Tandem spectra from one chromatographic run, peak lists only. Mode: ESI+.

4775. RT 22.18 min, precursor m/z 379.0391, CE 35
[309.983,35]
[310.955,100]

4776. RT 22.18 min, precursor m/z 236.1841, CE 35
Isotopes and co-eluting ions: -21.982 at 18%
[86.109,100]
[151.097,7]
[166.064,87]

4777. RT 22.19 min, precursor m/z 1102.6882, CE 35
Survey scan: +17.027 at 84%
[339.255,10]
[485.251,20]
[486.318,15]
[504.155,6]
[514.508,8]
[599.260,4]
[607.222,7]
[647.286,19]
[648.220,29]
[665.224,83]
[666.367,100]
[891.417,7]
[892.373,10]
[893.285,12]
[971.327,8]
[989.641,10]
[1044.481,23]
[1074.351,6]
[1084.412,33]

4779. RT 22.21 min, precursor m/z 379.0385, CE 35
[309.994,31]
[310.955,100]

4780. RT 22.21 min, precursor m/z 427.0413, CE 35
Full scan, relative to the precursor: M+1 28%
[278.072,12]
[279.134,5]
[351.036,5]
[354.230,5]
[366.386,5]
[380.918,6]
[396.142,10]
[408.087,8]
[409.072,20]
[410.263,18]
[411.021,100]
[412.060,26]

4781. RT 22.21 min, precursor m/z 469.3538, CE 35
[249.058,24]
[306.961,12]
[321.096,13]
[322.185,16]
[323.114,26]
[337.042,21]
[340.361,16]
[341.031,31]
[353.114,12]
[353.833,11]
[363.214,12]
[395.127,13]
[397.273,11]
[406.102,10]
[408.195,12]
[408.988,28]
[419.110,44]
[425.316,35]
[426.228,12]
[427.194,12]
[427.960,14]
[436.941,100]
[438.830,35]
[447.113,14]
[451.272,52]
[452.883,40]
[453.900,34]
[455.046,39]

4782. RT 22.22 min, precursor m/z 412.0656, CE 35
[208.993,9]
[283.042,100]
[337.069,12]
[343.853,8]

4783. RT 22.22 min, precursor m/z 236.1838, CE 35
[86.067,100]
[151.030,10]
[166.109,85]

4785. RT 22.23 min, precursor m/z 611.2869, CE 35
[195.071,13]
[196.166,6]
[236.135,7]
[365.284,5]
[366.260,11]
[368.196,6]
[369.200,10]
[397.239,41]
[398.251,99]
[399.195,16]
[436.284,6]
[437.207,13]
[448.240,41]
[449.258,100]
[450.331,16]
[578.337,30]
[579.402,6]
[593.285,5]

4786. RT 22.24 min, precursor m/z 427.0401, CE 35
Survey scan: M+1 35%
[278.181,20]
[367.085,5]
[382.958,5]
[395.015,6]
[408.319,9]
[409.226,7]
[410.923,100]
[412.046,13]

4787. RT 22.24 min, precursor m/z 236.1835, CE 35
[86.096,100]
[87.113,57]
[151.095,9]
[166.119,90]
[221.124,6]

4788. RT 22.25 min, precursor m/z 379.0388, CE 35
[309.987,35]
[310.995,100]

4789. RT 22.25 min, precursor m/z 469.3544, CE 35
[219.184,23]
[249.139,17]
[321.083,22]
[323.130,46]
[339.077,10]
[340.220,11]
[341.085,22]
[352.235,9]
[353.165,24]
[363.111,8]
[397.105,14]
[407.965,9]
[418.320,8]
[419.207,25]
[423.085,17]
[425.127,20]
[427.875,8]
[435.717,11]
[437.049,100]
[439.091,19]
[441.893,9]
[444.705,10]
[450.976,57]
[451.925,27]
[452.982,19]
[453.866,29]
[455.060,22]
[461.918,8]

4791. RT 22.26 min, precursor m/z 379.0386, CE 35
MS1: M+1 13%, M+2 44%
[309.989,34]
[310.955,100]

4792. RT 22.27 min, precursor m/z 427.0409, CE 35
[278.121,18]
[354.279,4]
[382.914,5]
[385.730,4]
[394.983,9]
[408.164,4]
[409.040,13]
[410.287,14]
[410.979,100]
[412.012,15]

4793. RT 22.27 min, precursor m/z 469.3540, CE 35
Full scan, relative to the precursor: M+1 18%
[219.174,7]
[249.234,16]
[302.094,6]
[307.204,18]
[321.049,25]
[322.921,35]
[336.916,7]
[339.962,10]
[340.990,19]
[352.117,13]
[352.978,28]
[377.040,6]
[379.439,6]
[392.761,11]
[394.904,14]
[407.698,7]
[408.796,10]
[418.994,19]
[423.115,9]
[425.143,18]
[437.083,100]
[438.941,16]
[442.152,9]
[448.891,7]
[451.215,29]
[452.115,22]
[453.939,11]
[454.946,11]

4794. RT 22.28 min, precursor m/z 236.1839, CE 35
[86.098,100]
[151.153,9]
[166.116,95]

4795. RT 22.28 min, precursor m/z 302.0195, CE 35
[245.909,4]
[258.068,4]
[260.865,100]
[278.868,20]
[284.152,7]

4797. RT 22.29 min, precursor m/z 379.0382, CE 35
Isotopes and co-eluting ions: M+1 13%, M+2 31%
[310.014,32]
[310.978,100]

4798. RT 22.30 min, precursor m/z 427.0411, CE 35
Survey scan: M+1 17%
[278.155,17]
[366.207,5]
[395.156,7]
[396.240,5]
[408.187,5]
[408.935,7]
[410.956,100]
[411.941,19]
[418.169,5]

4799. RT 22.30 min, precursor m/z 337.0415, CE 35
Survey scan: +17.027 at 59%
[105.121,10]
[122.985,53]
[144.122,6]
[169.105,5]
[213.043,6]
[214.948,11]
[231.054,7]
[235.124,4]
[253.113,76]
[261.001,9]
[273.100,5]
[301.050,12]
[319.108,26]
[320.941,100]
[321.962,9]

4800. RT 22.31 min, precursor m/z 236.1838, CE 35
[87.109,60]
[151.077,10]
[166.164,100]

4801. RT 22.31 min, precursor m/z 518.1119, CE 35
[219.212,26]
[324.993,18]
[348.148,13]
[380.131,9]
[389.051,38]
[443.029,6]
[453.971,100]

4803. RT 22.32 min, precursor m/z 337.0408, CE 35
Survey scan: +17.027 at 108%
[105.126,10]
[123.090,64]
[144.106,8]
[153.104,4]
[169.041,6]
[212.953,8]
[214.945,16]
[231.112,6]
[235.104,5]
[253.117,100]
[261.119,7]
[273.073,6]
[301.004,18]
[318.980,31]
[320.946,67]
[321.976,6]

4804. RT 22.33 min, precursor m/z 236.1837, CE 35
[151.067,9]
[166.085,100]

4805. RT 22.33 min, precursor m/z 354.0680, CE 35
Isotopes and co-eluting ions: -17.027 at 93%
[335.836,4]
[337.308,7]
[337.981,100]
[339.035,17]

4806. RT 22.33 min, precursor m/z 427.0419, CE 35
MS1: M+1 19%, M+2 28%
[278.066,15]
[297.264,5]
[380.227,5]
[381.407,5]
[391.129,6]
[408.031,7]
[409.222,6]
[410.970,100]
[411.921,15]

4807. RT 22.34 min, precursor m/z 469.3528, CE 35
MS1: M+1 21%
[269.176,4]
[276.274,6]
[304.200,11]
[307.064,13]
[308.047,10]
[320.117,4]
[352.994,6]
[408.853,5]
[418.690,9]
[419.329,21]
[425.034,6]
[437.234,100]
[438.979,7]
[451.089,16]
[452.096,6]
[453.115,6]
[454.932,8]

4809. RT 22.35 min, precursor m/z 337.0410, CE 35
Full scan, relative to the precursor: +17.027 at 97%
[105.057,14]
[123.071,70]
[144.160,7]
[153.013,4]
[169.128,7]
[213.057,8]
[215.018,16]
[223.115,5]
[230.939,7]
[235.084,5]
[253.068,100]
[261.085,8]
[273.131,9]
[301.091,19]
[319.004,27]
[320.946,36]

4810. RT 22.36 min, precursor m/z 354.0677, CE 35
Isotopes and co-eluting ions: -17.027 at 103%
[336.244,5]
[337.922,100]
[338.961,18]

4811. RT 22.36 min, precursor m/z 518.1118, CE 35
[219.100,29]
[235.168,7]
[251.033,5]
[324.970,22]
[348.142,12]
[380.094,8]
[388.994,48]
[443.003,6]
[453.958,100]
[500.011,5]

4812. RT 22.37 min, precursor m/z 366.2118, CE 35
[169.130,10]
[180.174,9]
[187.195,100]
[279.916,6]
[301.771,4]
[320.104,5]
[320.924,5]
[325.123,5]
[348.077,16]
[348.989,4]
[350.863,30]

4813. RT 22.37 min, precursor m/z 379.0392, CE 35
[309.985,33]
[310.965,100]

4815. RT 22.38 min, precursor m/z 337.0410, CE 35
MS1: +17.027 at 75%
[105.024,14]
[123.009,69]
[144.006,9]
[153.160,4]
[169.034,8]
[212.962,9]
[214.990,19]
[230.859,8]
[253.071,100]
[260.897,12]
[273.081,7]
[283.111,4]
[301.051,13]
[318.986,35]
[320.923,34]

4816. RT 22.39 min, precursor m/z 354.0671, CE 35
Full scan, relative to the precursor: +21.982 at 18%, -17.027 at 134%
[337.302,14]
[337.963,100]
[338.963,23]

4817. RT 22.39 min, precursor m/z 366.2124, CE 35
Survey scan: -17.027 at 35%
[151.198,4]
[169.116,9]
[180.186,7]
[187.075,100]
[279.799,5]
[348.155,10]
[349.253,5]
[350.840,39]
[357.250,8]

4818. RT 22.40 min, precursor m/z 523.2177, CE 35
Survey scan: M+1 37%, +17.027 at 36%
[219.204,69]
[236.963,12]
[295.036,9]
[339.350,14]
[356.944,47]
[360.278,20]
[361.126,10]
[389.071,22]
[391.109,39]
[391.930,14]
[394.059,17]
[403.036,17]
[418.802,10]
[437.154,11]
[458.369,11]
[459.093,12]
[463.081,30]
[471.526,19]
[475.170,17]
[476.936,17]
[479.305,16]
[481.731,43]
[484.840,12]
[487.082,13]
[494.190,9]
[502.383,11]
[505.022,100]
[506.813,23]

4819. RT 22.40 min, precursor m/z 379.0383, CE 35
[310.144,42]
[311.016,100]

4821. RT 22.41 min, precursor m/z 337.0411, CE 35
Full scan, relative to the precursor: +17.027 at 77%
[105.049,14]
[123.086,78]
[144.061,9]
[153.113,5]
[169.186,10]
[197.175,4]
[213.015,11]
[215.052,18]
[231.065,7]
[235.168,6]
[253.070,100]
[261.039,10]
[273.107,10]
[283.121,4]
[301.091,14]
[319.030,30]
[320.907,40]

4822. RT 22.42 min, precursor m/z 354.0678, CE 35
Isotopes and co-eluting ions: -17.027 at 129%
[293.938,6]
[322.969,6]
[336.235,9]
[337.165,10]
[338.007,100]
[339.068,12]

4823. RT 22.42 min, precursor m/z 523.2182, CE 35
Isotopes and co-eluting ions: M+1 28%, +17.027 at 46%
[219.206,49]
[229.187,22]
[283.125,38]
[284.006,23]
[356.911,100]
[383.331,43]
[385.152,23]
[388.951,29]
[391.012,40]
[392.474,33]
[401.280,22]
[431.087,27]
[433.014,27]
[454.750,39]
[456.873,27]
[459.004,35]
[460.059,27]
[476.927,32]
[479.485,48]
[482.044,28]
[484.979,24]
[487.119,44]
[491.923,28]
[504.973,94]
[506.285,31]
[507.021,52]
[509.233,31]
[513.626,26]

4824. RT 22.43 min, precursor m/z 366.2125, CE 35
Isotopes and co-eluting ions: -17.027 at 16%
[169.213,10]
[180.132,14]
[187.115,100]
[279.872,12]
[320.027,5]
[320.924,7]
[325.021,9]
[338.080,6]
[348.073,19]
[349.103,7]
[350.207,10]
[350.897,46]

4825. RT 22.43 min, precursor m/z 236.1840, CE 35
[86.086,100]
[87.111,60]
[151.024,8]
[166.106,99]

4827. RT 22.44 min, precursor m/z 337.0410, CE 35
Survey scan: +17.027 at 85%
[105.065,14]
[122.992,73]
[144.135,9]
[168.989,9]
[213.035,9]
[215.024,17]
[230.948,7]
[253.039,100]
[260.980,12]
[273.068,8]
[301.026,20]
[319.090,29]
[320.933,35]

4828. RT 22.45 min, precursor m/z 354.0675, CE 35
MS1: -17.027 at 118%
[337.359,16]
[337.998,100]
[339.048,19]

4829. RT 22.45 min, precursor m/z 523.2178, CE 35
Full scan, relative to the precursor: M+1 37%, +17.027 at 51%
[219.090,97]
[283.227,39]
[294.962,38]
[343.318,39]
[353.033,35]
[356.973,51]
[360.278,49]
[361.211,52]
[376.905,36]
[381.803,40]
[388.957,90]
[390.852,46]
[394.194,50]
[401.031,45]
[437.360,37]
[440.980,50]
[441.794,99]
[454.997,43]
[457.103,53]
[458.136,39]
[463.020,33]
[476.883,82]
[479.012,32]
[486.552,55]
[490.789,45]
[504.976,100]
[507.013,86]
[514.536,33]

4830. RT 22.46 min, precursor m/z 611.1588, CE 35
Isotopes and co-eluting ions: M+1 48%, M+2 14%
[195.090,13]
[196.133,6]
[236.176,6]
[287.138,19]
[365.137,6]
[366.206,13]
[368.156,6]
[369.144,10]
[397.234,41]
[398.216,91]
[399.184,13]
[436.312,6]
[437.279,11]
[448.256,44]
[449.228,100]
[450.270,15]
[578.286,28]
[579.360,6]

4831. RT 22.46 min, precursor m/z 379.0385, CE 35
[309.997,33]
[310.979,100]

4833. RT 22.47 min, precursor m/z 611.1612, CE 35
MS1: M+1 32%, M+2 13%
[195.140,11]
[196.198,6]
[236.140,5]
[287.169,50]
[365.301,6]
[366.251,9]
[369.267,9]
[397.267,42]
[398.271,100]
[399.316,12]
[436.260,8]
[437.149,10]
[448.242,48]
[449.234,91]
[450.224,16]
[578.212,31]
[579.265,8]
[592.189,4]
[593.285,5]

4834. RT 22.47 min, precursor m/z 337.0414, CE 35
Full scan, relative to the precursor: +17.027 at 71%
[105.087,13]
[122.969,81]
[139.115,4]
[144.077,9]
[169.102,7]
[197.126,6]
[213.086,15]
[214.944,18]
[231.030,7]
[235.105,5]
[253.082,100]
[260.975,12]
[273.054,6]
[283.073,9]
[301.052,17]
[318.945,35]
[320.905,71]
[321.899,9]

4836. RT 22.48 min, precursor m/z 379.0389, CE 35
[310.010,38]
[311.008,100]

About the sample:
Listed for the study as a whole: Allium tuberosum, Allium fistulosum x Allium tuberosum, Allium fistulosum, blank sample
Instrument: LTQ-FT (Thermo Fisher Scientific)
This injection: organism: Allium fistulosum; tissue: leaf; cultivar: Nissatonegi
Dataset: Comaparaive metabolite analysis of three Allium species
